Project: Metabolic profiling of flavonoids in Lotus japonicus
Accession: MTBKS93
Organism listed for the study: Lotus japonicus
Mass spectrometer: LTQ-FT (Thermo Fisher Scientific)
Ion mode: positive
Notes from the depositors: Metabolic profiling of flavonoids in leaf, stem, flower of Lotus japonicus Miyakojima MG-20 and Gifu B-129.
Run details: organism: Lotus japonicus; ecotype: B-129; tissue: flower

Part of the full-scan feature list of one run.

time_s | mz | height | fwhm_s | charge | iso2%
788 | 518.278 | 2.4e4 | 13 | - | -
789 | 428.215 | 2.8e4 | 10 | - | -
790 | 289.091 | 5.3e4 | 3 | 1 | -
790 | 294.229 | 2.5e4 | 5 | - | -
791 | 385.131 | 6.5e4 | 7 | 1 | -
791 | 284.135 | 4.0e4 | 5 | - | -
791 | 489.149 | 2.7e4 | 7 | - | -
791 | 364.073 | 2.5e4 | 10 | - | -
791 | 511.180 | 5.5e4 | 7 | 1 | -
793 | 289.091 | 7.8e4 | 9 | - | -
793 | 319.151 | 5.5e4 | 9 | - | -
793 | 284.135 | 5.1e4 | 6 | - | -
793 | 266.234 | 3.9e4 | 4 | - | -
793 | 407.204 | 2.9e4 | 8 | - | -
794 | 814.993 | 9.2e4 | 14 | 1 | 95
794 | 818.987 | 4.7e4 | 21 | - | -
794 | 316.056 | 3.3e4 | 10 | - | -
794 | 376.034 | 2.4e4 | 21 | 1 | 91
795 | 812.996 | 4.0e4 | 17 | 1 | -
796 | 271.189 | 8.6e4 | 5 | - | -
796 | 458.225 | 6.2e4 | 9 | 1 | -
796 | 250.210 | 3.0e4 | 7 | - | -
797 | 349.112 | 7.0e4 | 9 | 1 | -
798 | 344.157 | 7.5e4 | 9 | 1 | -
798 | 469.356 | 4.4e4 | 11 | 1 | -
799 | 314.092 | 9.1e4 | 20 | 2 | -
799 | 266.234 | 7.9e4 | 14 | - | -
799 | 817.994 | 2.5e4 | 18 | - | -
800 | 263.088 | 4.4e4 | 5 | - | -
800 | 330.120 | 3.4e4 | 14 | - | -
800 | 252.218 | 3.2e4 | 6 | - | -
800 | 362.149 | 2.9e4 | 8 | - | -
801 | 367.105 | 2.8e4 | 8 | - | -
801 | 414.237 | 2.5e4 | 8 | - | -
802 | 285.070 | 3.1e4 | 9 | - | -
803 | 330.167 | 5.2e4 | 9 | - | -
803 | 321.041 | 4.1e4 | 28 | - | -
803 | 345.123 | 3.0e4 | 9 | - | -
803 | 314.146 | 2.3e4 | 6 | - | -
804 | 377.043 | 7.3e4 | 431 | - | -
